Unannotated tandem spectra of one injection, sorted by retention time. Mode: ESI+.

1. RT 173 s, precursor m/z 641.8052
{"msms": {"127.084": 0.101,"143.117": 0.277,"171.076": 0.215,"228.097": 0.106,"229.153": 0.086,"276.120": 0.091,"333.140": 0.107,"471.718": 0.526,"472.219": 0.266,"472.717": 0.186,"556.754": 1.000,"557.253": 0.461,"557.755": 0.104,"558.251": 0.085}}

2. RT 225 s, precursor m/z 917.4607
{"msms": {"120.078": 0.810,"188.063": 0.762,"227.016": 0.738,"272.154": 0.929,"308.106": 0.690,"314.161": 0.679,"339.192": 1.000,"347.294": 0.690,"349.182": 0.702,"444.202": 0.821,"488.231": 0.750,"571.258": 0.750,"687.310": 0.690,"769.327": 0.905}}

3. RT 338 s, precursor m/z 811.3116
{"msms": {"160.098": 0.103,"327.009": 0.099,"336.196": 0.072,"352.227": 0.107,"405.224": 0.072,"425.136": 1.000,"425.245": 0.078,"426.137": 0.314,"427.131": 0.116,"428.138": 0.159,"486.274": 0.078,"509.932": 0.080,"524.962": 0.072,"667.795": 0.072}}

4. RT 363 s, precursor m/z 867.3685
{"msms": {"104.104": 0.167,"181.042": 0.142,"320.016": 0.167,"437.213": 0.286,"450.990": 0.134,"453.167": 1.000,"454.172": 0.337,"455.217": 0.160,"565.080": 0.144,"595.174": 0.139,"608.271": 0.167,"671.211": 0.139,"707.021": 0.177,"714.998": 0.142}}

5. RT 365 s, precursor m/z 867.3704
{"msms": {"191.995": 0.028,"295.126": 0.026,"325.996": 0.030,"374.005": 0.025,"400.938": 0.032,"429.688": 0.026,"436.672": 0.027,"437.191": 0.047,"453.168": 1.000,"454.171": 0.316,"454.280": 0.026,"455.170": 0.161,"456.166": 0.099,"645.205": 0.027}}

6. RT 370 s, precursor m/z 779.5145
{"msms": {"120.089": 0.151,"184.073": 0.196,"209.861": 0.112,"268.142": 0.127,"279.028": 0.118,"290.209": 0.108,"325.121": 0.110,"365.246": 0.108,"365.315": 0.125,"437.192": 1.000,"438.199": 0.495,"439.216": 0.153,"507.126": 0.108,"711.378": 0.116}}

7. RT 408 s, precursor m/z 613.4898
{"msms": {"90.063": 0.109,"224.007": 0.091,"242.944": 0.089,"249.165": 0.075,"264.286": 0.099,"307.060": 0.083,"318.240": 1.000,"318.292": 0.065,"319.240": 0.350,"320.246": 0.176,"331.214": 0.069,"355.311": 0.064,"383.020": 0.078,"392.041": 0.080}}

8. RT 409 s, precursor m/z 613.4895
{"msms": {"80.972": 0.082,"109.944": 0.082,"133.084": 0.148,"269.207": 0.097,"284.279": 0.080,"300.908": 0.084,"318.240": 1.000,"319.243": 0.344,"348.287": 0.085,"358.029": 0.081,"390.318": 0.103,"425.081": 0.074,"505.350": 0.077,"595.416": 0.082}}

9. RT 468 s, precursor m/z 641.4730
{"msms": {"149.125": 0.172,"217.149": 0.125,"219.923": 0.125,"231.095": 0.134,"244.151": 0.134,"286.095": 0.159,"316.190": 0.139,"321.237": 0.179,"343.223": 1.000,"343.277": 0.197,"344.222": 0.291,"345.145": 0.150,"345.245": 0.425,"373.229": 0.150}}

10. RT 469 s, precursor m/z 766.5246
{"msms": {"164.008": 0.180,"184.073": 1.000,"185.075": 0.330,"321.238": 0.223,"341.304": 0.193,"467.371": 0.266,"468.372": 0.193,"507.403": 0.193,"571.477": 0.182,"577.516": 0.178,"589.482": 0.293,"591.555": 0.216,"627.531": 0.313,"762.599": 0.229}}

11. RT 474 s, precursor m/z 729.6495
{"msms": {"53.053": 0.055,"125.003": 0.062,"146.974": 0.050,"153.128": 0.061,"184.074": 0.355,"185.079": 0.085,"186.076": 0.050,"216.096": 0.062,"374.309": 0.071,"376.318": 1.000,"377.319": 0.364,"378.323": 0.067,"425.401": 0.052,"591.535": 0.058}}

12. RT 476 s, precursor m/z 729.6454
{"msms": {"89.081": 0.066,"120.964": 0.060,"184.073": 0.402,"185.076": 0.053,"190.113": 0.061,"374.302": 0.195,"375.305": 0.052,"376.318": 1.000,"377.326": 0.178,"420.304": 0.052,"542.489": 0.079,"583.213": 0.053,"589.554": 0.091,"714.493": 0.056}}

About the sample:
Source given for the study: Homo sapiens
Instrument: maXis
Preparation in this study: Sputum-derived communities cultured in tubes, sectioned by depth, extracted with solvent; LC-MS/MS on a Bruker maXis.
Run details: material: sputum culture section
Project: 3D WinCF Tubes
Tags: cystic fibrosis
MassIVE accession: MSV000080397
